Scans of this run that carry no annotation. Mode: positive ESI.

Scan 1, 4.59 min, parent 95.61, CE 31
62.98 31
67.11 100
68.21 16
78.35 8

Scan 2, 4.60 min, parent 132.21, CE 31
86.11 100

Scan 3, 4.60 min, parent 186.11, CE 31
110.10 94
139.11 19
149.24 11
153.02 16
154.01 15
157.08 19
167.13 100
168.15 35
169.14 47
170.10 13

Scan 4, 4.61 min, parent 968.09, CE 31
508.42 28
811.82 21
851.76 22
907.39 17
936.17 20
939.61 26
948.04 21
949.35 51
950.54 100
958.26 22

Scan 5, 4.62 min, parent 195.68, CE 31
149.14 5
151.14 15
163.02 23
163.96 100
167.07 8
177.03 17
178.04 10

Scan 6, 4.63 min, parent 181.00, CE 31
132.31 5
133.17 61
134.13 100
135.12 22
149.03 19
162.04 5
163.09 10

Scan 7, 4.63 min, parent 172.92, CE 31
130.21 14
140.96 100

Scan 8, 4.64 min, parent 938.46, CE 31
867.55 23
889.17 33
892.41 23
894.18 30
894.79 26
904.43 25
909.54 29
919.51 99
920.45 81
921.53 100

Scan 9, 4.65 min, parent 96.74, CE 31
55.13 87
67.24 6
68.52 19
69.14 100
79.10 66
80.78 9

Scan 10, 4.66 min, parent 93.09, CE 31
61.16 100
75.16 60

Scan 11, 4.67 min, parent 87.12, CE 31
69.10 100

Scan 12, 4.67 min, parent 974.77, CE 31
817.47 47
911.13 41
929.48 40
937.04 78
946.73 38
955.52 93
957.32 100
960.19 61
964.90 76
966.20 41

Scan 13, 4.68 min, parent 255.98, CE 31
239.13 100

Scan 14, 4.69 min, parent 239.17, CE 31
133.13 21
147.14 100
148.22 7
175.16 91
176.23 7
188.14 6
221.11 18

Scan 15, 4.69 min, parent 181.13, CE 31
133.08 62
134.13 100
135.12 27
148.96 27
162.01 4
163.07 6

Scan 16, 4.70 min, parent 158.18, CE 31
102.10 100
103.18 5
116.21 6

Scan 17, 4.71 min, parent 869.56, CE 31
658.47 30
696.46 34
758.22 27
825.72 29
835.67 39
840.37 41
850.55 73
851.56 100
852.42 67
858.22 36

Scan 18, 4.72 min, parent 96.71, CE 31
55.12 100
67.20 16
69.05 85
79.04 76
97.05 12

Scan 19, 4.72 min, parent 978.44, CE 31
551.07 63
820.63 46
873.69 48
934.51 51
937.09 80
958.58 93
959.91 100
960.69 83
962.96 39
967.93 71

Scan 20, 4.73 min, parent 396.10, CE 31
153.11 100
264.35 17
264.97 37
336.39 10
350.13 28
362.57 10
366.89 41
367.93 17
377.07 35
378.25 27

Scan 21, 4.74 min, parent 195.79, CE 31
149.21 4
151.14 12
163.21 28
164.00 100
167.10 4
177.14 12
178.10 10

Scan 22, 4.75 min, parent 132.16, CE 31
86.13 100

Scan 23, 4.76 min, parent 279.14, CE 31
201.08 100
202.04 11
279.09 8

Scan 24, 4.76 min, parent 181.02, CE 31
132.34 5
133.15 66
134.14 100
135.09 23
148.93 22
162.01 5
163.07 6

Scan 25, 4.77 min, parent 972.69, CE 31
432.93 24
788.54 31
844.45 53
857.83 32
880.63 33
946.08 71
950.42 30
953.31 45
954.37 100
955.42 49

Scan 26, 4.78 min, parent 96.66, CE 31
55.08 83
69.07 100
79.07 73
82.16 12

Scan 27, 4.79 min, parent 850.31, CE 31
619.07 33
686.03 30
730.58 29
804.73 40
808.56 39
818.89 31
826.74 100
831.43 32
832.60 81
838.37 74

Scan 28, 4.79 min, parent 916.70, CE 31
388.27 62
550.17 78
551.31 49
712.31 43
753.31 62
787.33 32
897.49 89
898.61 100
899.67 32
900.98 38

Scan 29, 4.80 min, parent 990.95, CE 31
924.49 41
944.31 95
946.96 46
953.65 52
955.69 37
959.71 45
961.57 77
971.45 96
972.31 80
973.57 100

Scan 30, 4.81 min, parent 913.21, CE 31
444.57 26
671.32 25
851.70 25
866.65 43
881.90 72
884.95 25
893.21 25
894.25 36
895.41 44
896.40 100

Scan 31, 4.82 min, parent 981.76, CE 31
730.06 25
847.25 26
867.23 27
951.15 26
959.30 30
962.59 37
963.58 100
964.80 46
967.19 38
970.01 36

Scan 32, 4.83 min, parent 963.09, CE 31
713.64 27
891.55 27
894.58 33
908.73 22
928.59 25
930.51 39
944.51 100
945.50 38
946.55 22
952.76 25

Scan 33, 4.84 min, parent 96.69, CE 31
55.10 85
67.20 11
68.09 7
69.14 100
79.17 69

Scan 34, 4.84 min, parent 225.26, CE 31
100.10 100
101.16 5
143.18 7

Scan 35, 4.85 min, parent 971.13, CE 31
864.55 100
900.70 47
929.22 47
940.16 46
946.84 43
953.33 42
955.20 94
955.97 44
958.20 72
959.73 53

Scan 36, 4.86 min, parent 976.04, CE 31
858.25 73
864.30 68
900.78 72
930.02 100
936.91 88
955.11 82
957.78 97
959.11 92
962.32 85
963.60 90

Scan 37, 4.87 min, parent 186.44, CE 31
57.08 73
71.09 100
85.13 67
110.12 15
111.11 11
153.96 12
167.12 19
168.07 30
169.00 70
170.05 11

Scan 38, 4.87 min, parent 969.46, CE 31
864.23 100
927.86 26
929.38 42
938.25 27
939.51 49
941.12 38
945.82 27
948.40 36
951.56 43
957.32 38

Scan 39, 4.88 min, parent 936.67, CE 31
855.78 69
864.04 88
903.13 58
906.63 100
908.94 79
911.90 60
914.66 57
920.70 92
921.63 69
925.44 62

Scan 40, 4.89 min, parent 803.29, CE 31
730.30 64
742.95 32
756.35 18
773.19 20
782.30 100
784.63 43
785.32 42
788.98 24
792.05 39
792.82 27

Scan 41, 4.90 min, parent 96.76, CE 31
55.15 83
69.11 100
78.03 11
79.12 44
97.15 5

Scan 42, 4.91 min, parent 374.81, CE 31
341.98 100
343.13 17
359.73 52
360.79 8

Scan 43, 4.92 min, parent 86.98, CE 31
55.17 11
69.08 100

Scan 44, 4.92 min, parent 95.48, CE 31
67.10 100
79.08 15
95.76 28

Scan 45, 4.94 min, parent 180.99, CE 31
132.26 5
133.17 60
134.14 100
135.10 21
149.06 8
162.06 4
163.08 8

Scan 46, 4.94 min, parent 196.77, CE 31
137.13 14
150.09 14
151.14 18
154.04 20
163.93 97
165.01 22
167.00 15
169.22 13
178.08 57
179.18 100

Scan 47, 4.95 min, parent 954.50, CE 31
731.78 36
850.75 30
864.22 57
909.20 28
918.43 31
921.83 36
932.56 100
936.18 60
937.01 57
937.79 27

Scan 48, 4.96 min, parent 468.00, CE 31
321.06 31
325.83 28
393.41 36
421.23 31
435.10 45
436.51 54
438.75 33
449.25 100
450.28 25
458.69 34

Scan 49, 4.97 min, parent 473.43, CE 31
416.17 100
417.34 45
427.03 93
428.40 35
440.68 31
454.51 48
455.25 55
456.24 46
459.47 31
473.33 54

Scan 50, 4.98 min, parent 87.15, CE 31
55.09 29
69.08 100

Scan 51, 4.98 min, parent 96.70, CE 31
55.00 48
69.18 100
79.18 98

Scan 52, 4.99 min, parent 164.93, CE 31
132.04 9
132.98 100

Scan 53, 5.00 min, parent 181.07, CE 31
133.15 61
134.13 100
135.14 23
149.08 10
162.00 5
163.12 6

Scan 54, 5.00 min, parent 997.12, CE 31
713.08 13
942.45 15
952.96 12
960.66 14
963.73 13
975.15 18
976.93 20
977.71 100
978.65 32
979.60 38

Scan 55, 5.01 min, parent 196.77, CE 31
137.17 9
151.14 21
153.06 7
163.94 46
165.10 14
167.07 35
168.09 100
169.16 16
178.00 22
179.10 64

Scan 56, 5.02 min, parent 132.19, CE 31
86.12 100
89.06 6

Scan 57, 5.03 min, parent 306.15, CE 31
144.99 11
216.66 8
271.15 5
288.34 14
288.94 100

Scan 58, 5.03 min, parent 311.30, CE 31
167.05 24
237.13 22
253.06 15
264.59 15
279.03 34
280.23 17
292.24 29
293.23 100
296.54 17
311.33 54

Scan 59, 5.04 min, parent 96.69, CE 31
55.05 56
56.06 5
67.21 6
68.36 11
69.00 100
79.24 34
80.06 9

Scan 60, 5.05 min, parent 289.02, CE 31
118.13 11
144.09 8
270.21 100
271.20 21

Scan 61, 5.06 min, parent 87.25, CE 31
55.10 84
57.18 7
69.19 100

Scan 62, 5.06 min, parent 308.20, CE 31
289.25 18
289.95 100
290.98 8

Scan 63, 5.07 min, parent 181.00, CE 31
132.33 4
133.15 60
134.13 100
135.10 20
149.00 7
163.09 6

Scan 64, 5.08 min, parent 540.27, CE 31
411.41 21
493.14 26
494.11 18
506.85 54
507.72 47
509.36 20
519.07 23
521.36 57
522.28 38
523.12 100

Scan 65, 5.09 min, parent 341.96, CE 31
325.02 100

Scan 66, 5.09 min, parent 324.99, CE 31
233.06 15
251.12 5
278.98 100

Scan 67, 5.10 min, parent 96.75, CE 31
55.19 100
57.07 9
68.03 5
69.08 98
79.13 45

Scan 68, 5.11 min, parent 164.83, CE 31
132.04 10
132.99 100

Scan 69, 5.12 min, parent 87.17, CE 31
55.09 100
57.18 10
69.08 81

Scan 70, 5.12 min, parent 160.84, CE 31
114.13 7
117.09 43
118.14 12
119.16 13
127.98 35
129.03 100
132.17 7
133.07 18
142.01 16
143.08 32

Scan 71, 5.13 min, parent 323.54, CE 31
100.11 33
113.14 11
221.25 11
244.34 7
280.34 8
286.36 9
287.31 19
288.32 20
305.32 33
306.36 100

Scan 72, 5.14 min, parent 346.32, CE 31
295.08 14
297.07 17
311.08 17
313.14 30
314.08 26
315.03 14
327.33 51
328.34 100
329.14 88
337.10 12

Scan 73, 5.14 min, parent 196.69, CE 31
137.08 13
138.10 9
151.08 16
152.15 10
163.93 100
165.08 21
167.00 30
168.08 14
178.06 46
179.13 42

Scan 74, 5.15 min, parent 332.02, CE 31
297.11 100
299.06 5
313.14 6
314.46 5
315.14 5

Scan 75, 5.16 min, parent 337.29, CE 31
185.03 11
197.05 24
263.27 39
291.00 19
305.02 58
306.20 13
318.49 19
319.24 100
320.15 14
337.21 20

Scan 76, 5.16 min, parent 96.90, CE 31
55.14 63
67.21 30
68.22 11
69.12 100
79.15 44

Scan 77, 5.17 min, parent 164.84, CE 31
132.02 12
133.03 100

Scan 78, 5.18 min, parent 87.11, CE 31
55.15 100
57.20 11
69.10 63

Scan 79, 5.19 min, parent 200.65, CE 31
143.19 39
154.01 100
155.06 14
157.10 12
159.10 12
167.96 31
169.13 49
173.09 11
182.19 40
183.07 51

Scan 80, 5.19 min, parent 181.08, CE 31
116.17 9
132.20 4
133.15 67
134.15 100
135.10 22
149.05 5
162.07 4
163.11 7

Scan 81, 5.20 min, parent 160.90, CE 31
117.12 13
118.18 5
128.18 15
129.04 100
132.18 5
133.13 16
142.08 7
143.07 17

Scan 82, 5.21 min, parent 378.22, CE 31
144.94 27
216.80 14
288.35 5
289.02 30
360.87 100

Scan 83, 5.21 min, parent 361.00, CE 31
298.97 37
299.91 40
315.20 43
316.14 56
328.36 97
329.20 30
330.73 52
343.20 72
347.17 28
361.18 100

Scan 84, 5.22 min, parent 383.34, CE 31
146.82 19
291.95 13
293.22 38
294.05 15
311.21 9
326.88 10
341.10 10
351.18 36
355.20 14
383.34 100

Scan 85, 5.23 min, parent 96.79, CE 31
55.13 100
69.22 45
78.99 8
95.26 12

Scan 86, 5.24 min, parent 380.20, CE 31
145.14 12
146.07 7
216.86 5
217.70 8
289.19 9
289.99 23
361.22 13
361.98 100
362.96 7

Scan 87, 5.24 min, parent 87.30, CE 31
55.10 100
57.18 11
69.14 76

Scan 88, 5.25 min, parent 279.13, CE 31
149.06 31
204.31 12
205.01 100

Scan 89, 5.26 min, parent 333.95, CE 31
273.05 38
287.00 90
288.13 66
291.11 35
301.06 93
302.08 32
304.96 57
315.14 100
316.14 56
317.00 33

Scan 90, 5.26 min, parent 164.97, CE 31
132.03 22
132.99 100
134.03 6

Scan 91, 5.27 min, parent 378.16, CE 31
144.97 27
216.79 15
288.99 35
360.90 100

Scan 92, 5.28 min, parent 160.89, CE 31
117.01 15
127.97 14
129.10 100
141.97 6
143.11 12
144.11 5

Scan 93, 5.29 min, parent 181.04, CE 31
116.08 6
133.13 62
134.11 100
135.12 21
149.02 5
162.02 5
163.13 8

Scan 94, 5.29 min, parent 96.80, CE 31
55.30 71
69.17 100
78.92 42

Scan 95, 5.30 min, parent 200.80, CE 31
143.18 51
154.02 100
155.08 17
159.07 10
164.17 10
167.99 27
169.02 46
173.09 13
182.08 31
183.06 60

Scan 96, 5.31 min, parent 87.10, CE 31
55.10 100
57.11 9
69.16 69

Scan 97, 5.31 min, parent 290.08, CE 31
214.93 10
227.99 12
243.24 9
243.98 10
245.03 9
257.13 17
259.17 8
271.19 28
272.43 59
273.11 100

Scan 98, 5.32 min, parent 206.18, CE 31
191.18 100

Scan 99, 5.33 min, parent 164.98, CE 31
132.02 20
132.99 100
133.98 5

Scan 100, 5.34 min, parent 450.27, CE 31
144.95 23
216.63 16
288.23 5
288.98 40
360.96 9
432.41 13
433.01 100

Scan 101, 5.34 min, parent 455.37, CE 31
146.31 6
292.22 6
292.93 10
383.45 18
384.22 10
422.18 6
423.18 9
437.05 100
438.18 17
455.39 31

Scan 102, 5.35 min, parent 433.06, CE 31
355.84 36
372.95 85
389.41 75
390.68 52
400.04 54
401.15 100
404.93 78
412.67 33
413.83 48
415.06 77

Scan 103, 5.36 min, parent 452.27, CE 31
144.95 8
146.07 4
216.26 4
288.93 11
289.96 18
361.85 6
433.94 100
434.98 4

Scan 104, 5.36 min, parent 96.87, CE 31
55.12 100
69.02 68

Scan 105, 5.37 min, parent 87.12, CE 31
55.09 100
57.19 12
69.09 48

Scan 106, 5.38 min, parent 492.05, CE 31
381.37 22
419.07 26
426.94 32
433.07 26
444.84 32
458.86 100
473.22 43
474.45 66
475.32 52
482.26 16

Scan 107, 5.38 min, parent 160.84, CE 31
101.00 10
114.19 12
115.10 11
117.09 62
118.15 16
128.08 73
129.04 100
133.06 33
141.88 22
143.02 49

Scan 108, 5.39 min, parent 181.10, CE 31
133.08 61
134.12 100
135.11 21
149.01 4
163.08 5

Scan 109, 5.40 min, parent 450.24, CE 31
145.14 16
216.61 13
288.87 36
360.93 8
432.94 100

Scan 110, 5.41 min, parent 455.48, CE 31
318.22 5
422.39 6
423.29 8
437.07 100
438.22 17
455.48 4

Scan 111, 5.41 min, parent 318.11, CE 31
259.09 48
261.14 26
271.03 61
273.00 35
285.13 100
287.06 36
289.05 38
299.11 63
300.20 34
301.33 27

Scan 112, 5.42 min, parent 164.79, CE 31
118.00 7
131.99 59
132.95 100
133.96 13
146.02 5
147.14 4

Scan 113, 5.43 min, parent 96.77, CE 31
55.33 100
68.08 29
79.20 37

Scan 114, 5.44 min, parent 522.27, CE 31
216.59 16
288.48 12
289.09 40
360.94 12
433.00 12
504.33 14
505.02 100

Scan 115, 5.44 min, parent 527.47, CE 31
232.10 25
443.09 22
455.31 61
456.25 24
481.30 21
491.12 33
493.71 22
509.22 100
510.27 34
527.53 78

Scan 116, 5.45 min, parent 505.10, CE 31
313.17 34
445.02 72
472.32 42
473.23 88
474.47 49
477.39 39
486.31 38
487.35 100
488.21 37
490.45 57

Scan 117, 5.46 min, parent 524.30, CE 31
216.73 9
217.80 5
289.00 20
289.94 27
360.94 5
361.94 11
433.87 12
505.49 29
506.12 100
507.16 8

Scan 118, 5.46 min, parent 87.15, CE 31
55.08 100
57.13 11
69.08 50

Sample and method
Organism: Rattus norvegicus
Instrument: Thermo Q Exactive Orbitrap
Method: positive mode, reversed phase C18-PFP
Material: brain tissue
Run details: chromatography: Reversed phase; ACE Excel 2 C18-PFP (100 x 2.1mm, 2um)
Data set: Cocaine administration and withdrawal
